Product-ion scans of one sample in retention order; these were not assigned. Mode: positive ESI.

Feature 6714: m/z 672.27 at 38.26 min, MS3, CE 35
strong (>30%): 559.748 584.739 621.257 649.474 660.462 661.363
medium (5-30%): 536.341 537.387 573.421 575.439 585.749 622.401 631.273 632.058

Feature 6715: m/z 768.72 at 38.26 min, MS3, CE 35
strong (>30%): 683.886 759.517
medium (5-30%): 584.394 585.114 640.687 661.493 674.820 696.374 746.692 760.174
weak (<5%): 496.076 638.436 644.586 675.755

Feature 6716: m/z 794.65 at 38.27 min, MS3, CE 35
strong (>30%): 637.976 660.505 685.566 687.443 694.559 703.201 736.063 744.782 771.420 780.502 781.224
medium (5-30%): 721.227 772.289 776.984

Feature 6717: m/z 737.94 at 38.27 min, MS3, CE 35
strong (>30%): 505.868 630.892 638.023 647.008 661.278 673.714 676.309 715.452 720.014 724.088 728.388
medium (5-30%): 606.104 665.493 679.927

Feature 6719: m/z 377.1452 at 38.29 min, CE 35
strong (>30%): 243.079
medium (5-30%): 359.278
weak (<5%): 334.263 360.404

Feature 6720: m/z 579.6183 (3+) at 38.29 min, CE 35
strong (>30%): 794.697
medium (5-30%): 434.845 530.179 622.039 702.820 762.079
weak (<5%): 558.722 686.351 693.003 736.028 737.676 738.329 1211.663 1680.868

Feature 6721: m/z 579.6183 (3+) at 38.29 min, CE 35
strong (>30%): 794.458 795.095
medium (5-30%): 530.139 738.145 762.064
weak (<5%): 492.431 542.266 637.994 685.572 722.305 739.113 780.457 785.610

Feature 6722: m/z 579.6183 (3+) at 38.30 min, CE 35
strong (>30%): 794.758
medium (5-30%): 738.170 795.669
weak (<5%): 485.905 492.087 493.339 530.217 571.561 637.846 702.593 722.610 739.066 762.234 1704.224

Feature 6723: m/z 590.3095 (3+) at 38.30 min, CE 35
strong (>30%): 551.151 570.458 669.401
medium (5-30%): 335.371 536.898 542.072 564.880 582.006 651.450 680.834 762.711 811.257 846.738 1701.324

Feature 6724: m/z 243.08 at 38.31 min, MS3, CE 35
strong (>30%): 172.103 198.083 200.067 225.997
medium (5-30%): 216.106

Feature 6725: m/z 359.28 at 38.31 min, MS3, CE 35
strong (>30%): 243.176 316.238
medium (5-30%): 157.395 197.043 238.005 252.210 266.963 280.026 281.310 282.108 288.061 297.371 323.397 341.258

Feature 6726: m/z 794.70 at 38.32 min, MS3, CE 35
strong (>30%): 687.517 694.429 776.440 780.433 785.549
medium (5-30%): 628.964 638.000 638.722 660.456 678.438 680.398 728.971 735.841 777.152

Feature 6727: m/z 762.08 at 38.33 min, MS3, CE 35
strong (>30%): 538.049 630.739 687.767
medium (5-30%): 204.453 300.314 564.380 686.322

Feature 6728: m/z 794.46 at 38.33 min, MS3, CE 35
strong (>30%): 678.622 687.642 702.459 722.679 727.138 730.006 745.059 772.273 776.757
medium (5-30%): 682.418 738.281 750.608 780.833 785.511

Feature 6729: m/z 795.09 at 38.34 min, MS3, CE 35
strong (>30%): 588.607 638.170 642.257 687.733 688.486 694.311 720.696 771.401 776.824 785.468
medium (5-30%): 582.334 686.327 694.924 786.428

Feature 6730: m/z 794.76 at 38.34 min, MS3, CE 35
strong (>30%): 660.692 687.615 694.595 763.496 772.698 776.447 777.261 780.977
medium (5-30%): 664.551 678.420 679.551 680.407 729.889 758.607

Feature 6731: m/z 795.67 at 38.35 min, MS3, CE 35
strong (>30%): 677.238 720.994 729.775 772.451 777.075 780.930 781.549 786.365
medium (5-30%): 540.497 620.165 695.326 711.678 736.396 739.151

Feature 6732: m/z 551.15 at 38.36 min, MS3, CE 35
strong (>30%): 523.992 533.372 536.720
medium (5-30%): 542.040

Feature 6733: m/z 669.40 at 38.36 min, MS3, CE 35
strong (>30%): 217.275 397.102 397.785 469.274 651.550
medium (5-30%): 209.029

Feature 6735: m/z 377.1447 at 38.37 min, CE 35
strong (>30%): 243.185
medium (5-30%): 359.288

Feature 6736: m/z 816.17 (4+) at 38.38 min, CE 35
strong (>30%): 778.766 959.027 1891.624 1928.075 1942.858 1961.111 1998.965
medium (5-30%): 761.044 1020.228 1044.153 1843.411 1856.492 1971.782 1975.763

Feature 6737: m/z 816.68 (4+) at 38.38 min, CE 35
strong (>30%): 779.072 959.250 1953.031
medium (5-30%): 761.103 1020.705 1037.970 1044.408 1854.595 1865.564 1888.200 1903.284 1911.863 1960.765 1983.318

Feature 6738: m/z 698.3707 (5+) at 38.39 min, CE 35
strong (>30%): 1866.080 1891.783 1928.730 1977.339 1992.777
medium (5-30%): 567.377 644.375 794.542 804.882 943.508 1922.436 1940.944 1946.407 1955.035

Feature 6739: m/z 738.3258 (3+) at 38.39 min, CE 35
strong (>30%): 890.099 1939.097 1971.279 1995.004
medium (5-30%): 599.266 648.934 726.495 841.914 1866.314 1908.747 1913.065 1924.298 1928.401 1996.474

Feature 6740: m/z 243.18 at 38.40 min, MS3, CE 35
strong (>30%): 172.085 198.098 200.086 226.045
medium (5-30%): 198.961 216.121

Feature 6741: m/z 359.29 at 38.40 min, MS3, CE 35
strong (>30%): 243.213 316.206 331.556 341.288
medium (5-30%): 190.070 254.305 257.380 277.311 280.409 317.487 342.200
weak (<5%): 199.114 204.237 238.271

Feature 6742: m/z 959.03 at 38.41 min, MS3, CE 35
strong (>30%): 654.388 658.429 755.171 891.257
medium (5-30%): 676.727

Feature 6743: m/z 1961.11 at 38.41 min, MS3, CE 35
strong (>30%): 1891.402 1911.629 1916.424
medium (5-30%): 1766.279 1882.022 1904.648 1909.983 1926.527 1934.464 1938.222 1941.696 1944.124 1952.813 1955.268

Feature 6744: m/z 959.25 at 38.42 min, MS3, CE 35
strong (>30%): 753.896 885.392 888.577
medium (5-30%): 683.987 852.281 860.106 869.863 887.720 911.235 921.638 948.007
weak (<5%): 598.873 910.154

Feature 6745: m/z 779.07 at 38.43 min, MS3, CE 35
strong (>30%): 680.016 683.946 700.159 728.798 734.775 744.981 761.066 767.289
medium (5-30%): 262.357 690.771 692.766 715.161 757.021 763.628

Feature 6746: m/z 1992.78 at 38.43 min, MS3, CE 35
strong (>30%): 1891.933 1957.862 1965.972 1975.084 1976.370
medium (5-30%): 1800.943 1896.911 1906.793 1918.743 1946.821 1949.757 1953.803 1959.968 1982.675

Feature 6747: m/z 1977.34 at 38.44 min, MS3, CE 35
strong (>30%): 1947.132 1960.795
medium (5-30%): 1730.141 1952.652 1953.285 1955.149
weak (<5%): 1916.219 1929.480 1948.689 1950.422 1973.448

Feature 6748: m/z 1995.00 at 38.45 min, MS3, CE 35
strong (>30%): 1843.442 1861.908 1879.329 1941.169 1945.527 1969.291 1972.768 1985.567
medium (5-30%): 1835.667 1842.215 1952.005 1960.887 1965.440 1971.895

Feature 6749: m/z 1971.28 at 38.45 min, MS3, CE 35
strong (>30%): 1964.676
medium (5-30%): 1854.424 1877.877 1923.090 1940.494 1945.623 1950.927 1955.315 1957.530 1961.454 1963.064
weak (<5%): 1905.604 1949.206 1967.687

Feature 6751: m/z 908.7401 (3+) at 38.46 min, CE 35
strong (>30%): 1956.867 1968.860 1991.949
medium (5-30%): 744.003 809.538 844.991 1296.834 1842.873 1928.244 1946.076 1961.860 1965.819 1972.148 1997.818

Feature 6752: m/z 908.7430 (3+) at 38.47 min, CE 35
strong (>30%): 744.096 809.547 845.130 1297.065 1967.430 1982.000 1997.408
medium (5-30%): 1036.362 1239.834 1240.739 1928.422 1934.675 1935.880 1995.626

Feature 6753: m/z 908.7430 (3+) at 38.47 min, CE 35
strong (>30%): 744.102 809.673 845.040 1240.675 1296.709 1829.710 1901.005 1969.879 1978.727 1989.832 1994.986
medium (5-30%): 1238.471 1240.006 1897.644

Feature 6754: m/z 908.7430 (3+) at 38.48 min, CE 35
strong (>30%): 744.679 809.719 845.321 1240.799 1297.235 1966.999 1999.479
medium (5-30%): 743.933 810.671 846.022 1107.295 1238.431 1790.591 1959.202

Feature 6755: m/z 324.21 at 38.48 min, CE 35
strong (>30%): 268.213
weak (<5%): 212.122

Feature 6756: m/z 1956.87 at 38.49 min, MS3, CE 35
strong (>30%): 1954.366
medium (5-30%): 1818.166 1921.822 1933.822 1935.125 1946.312
weak (<5%): 1769.878 1893.727 1908.555

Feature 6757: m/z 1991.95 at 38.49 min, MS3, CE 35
strong (>30%): 1893.854 1921.756
medium (5-30%): 1857.074 1909.611 1925.022 1927.882 1928.948 1929.577 1936.035 1949.177 1972.921 1974.167 1983.241 1988.793

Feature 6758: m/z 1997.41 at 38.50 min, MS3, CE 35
strong (>30%): 1865.507 1949.394 1957.181 1959.186 1988.975 1990.871 1995.646
medium (5-30%): 1880.835 1902.411 1906.677 1968.131 1986.193 1989.644 1993.464

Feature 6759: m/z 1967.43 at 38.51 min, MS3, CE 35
strong (>30%): 1712.296 1939.531 1941.103 1948.980 1954.510 1961.510 1963.070 1965.581
medium (5-30%): 1826.577 1878.529 1909.876 1927.677 1937.941 1957.138

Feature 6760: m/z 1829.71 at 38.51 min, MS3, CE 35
strong (>30%): 1736.919 1739.754
medium (5-30%): 1014.734 1532.131 1673.854 1726.562 1763.080 1800.618 1809.120 1815.951 1821.445
weak (<5%): 1686.415 1720.228 1744.212

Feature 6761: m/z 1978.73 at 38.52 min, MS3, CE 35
strong (>30%): 1909.255 1912.589 1928.105 1930.398 1944.396 1975.794
medium (5-30%): 1781.117 1853.952 1932.695 1939.087 1952.853 1953.947 1957.015 1968.663

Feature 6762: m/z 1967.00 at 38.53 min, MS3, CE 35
strong (>30%): 1940.856 1943.622
medium (5-30%): 1830.263 1836.783 1899.711 1928.527 1935.836 1948.736 1959.419 1960.135
weak (<5%): 1872.514 1884.445 1954.997 1965.246

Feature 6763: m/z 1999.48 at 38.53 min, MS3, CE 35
strong (>30%): 1919.828 1925.909 1984.035
medium (5-30%): 1871.478 1897.511 1903.984 1933.162 1950.671 1961.364 1980.638 1981.789 1985.152 1986.443 1992.437

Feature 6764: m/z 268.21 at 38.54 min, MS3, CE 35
strong (>30%): 212.061
medium (5-30%): 252.191

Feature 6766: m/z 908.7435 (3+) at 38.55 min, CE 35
strong (>30%): 744.179 809.473 810.265 845.135 1107.330 1240.049 1296.736 1834.263 1910.002 1930.472 1974.378 1980.682 1983.201 1985.630

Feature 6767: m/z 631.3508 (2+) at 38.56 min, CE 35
strong (>30%): 552.427 692.449
medium (5-30%): 553.401 570.339 605.308 613.455 644.984 671.950 693.503 710.869 791.359 905.552 906.413 924.505

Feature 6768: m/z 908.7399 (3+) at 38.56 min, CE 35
strong (>30%): 744.077 810.142 845.112 1296.878 1963.241 1978.022 1983.680 1989.388
medium (5-30%): 809.498 880.551 1107.493 1238.509 1239.655 1298.242

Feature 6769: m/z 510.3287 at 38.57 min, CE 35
strong (>30%): 312.194 395.184
medium (5-30%): 196.953 367.158
weak (<5%): 169.145 296.211 442.702

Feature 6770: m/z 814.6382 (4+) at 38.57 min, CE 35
strong (>30%): 782.741 795.632 801.572 1970.263 1978.089 1991.865
medium (5-30%): 778.160 790.694 889.994 932.990 933.785 975.861 1872.990 1973.934

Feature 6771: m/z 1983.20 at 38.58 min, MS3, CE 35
strong (>30%): 1915.575 1916.766 1962.860 1978.610 1979.603
medium (5-30%): 1740.064 1812.347 1854.609 1878.396 1884.511 1903.082 1947.188 1951.825 1973.363

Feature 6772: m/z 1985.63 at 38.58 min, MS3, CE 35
strong (>30%): 1923.937 1941.748 1952.135 1958.177 1976.270 1978.725 1979.912 1981.427
medium (5-30%): 1838.321 1861.539 1875.540 1880.670 1918.885 1923.230

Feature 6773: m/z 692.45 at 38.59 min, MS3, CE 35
strong (>30%): 511.530 529.479 674.492 675.454
medium (5-30%): 319.146 494.238 507.370 512.481 524.372 530.465 632.734 644.567 657.474 676.407

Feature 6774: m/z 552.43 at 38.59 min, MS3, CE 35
strong (>30%): 436.140 453.150 535.398
medium (5-30%): 209.253 311.264 322.140 391.465 490.385 507.244 517.292 534.311
weak (<5%): 450.298 524.311 525.673

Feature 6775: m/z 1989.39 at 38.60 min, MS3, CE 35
strong (>30%): 1904.185 1955.323 1969.591 1985.215
medium (5-30%): 1713.929 1838.595 1912.938 1919.379 1921.072 1924.691 1956.043 1961.141 1971.395 1973.089

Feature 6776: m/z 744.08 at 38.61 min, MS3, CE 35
strong (>30%): 547.415 578.382 587.520 644.209 671.328 692.291
medium (5-30%): 338.018 428.410 643.160 659.058 669.417 672.467 679.433 729.966

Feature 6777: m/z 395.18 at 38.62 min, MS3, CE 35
strong (>30%): 296.190 367.298
medium (5-30%): 168.947 197.054
weak (<5%): 198.996 252.844 278.241

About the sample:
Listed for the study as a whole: food metagenome, blank sample
MS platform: LTQ-FT (Thermo Fisher Scientific)
Sample: organism: food metagenome; food: Pork sausage Vienna
Data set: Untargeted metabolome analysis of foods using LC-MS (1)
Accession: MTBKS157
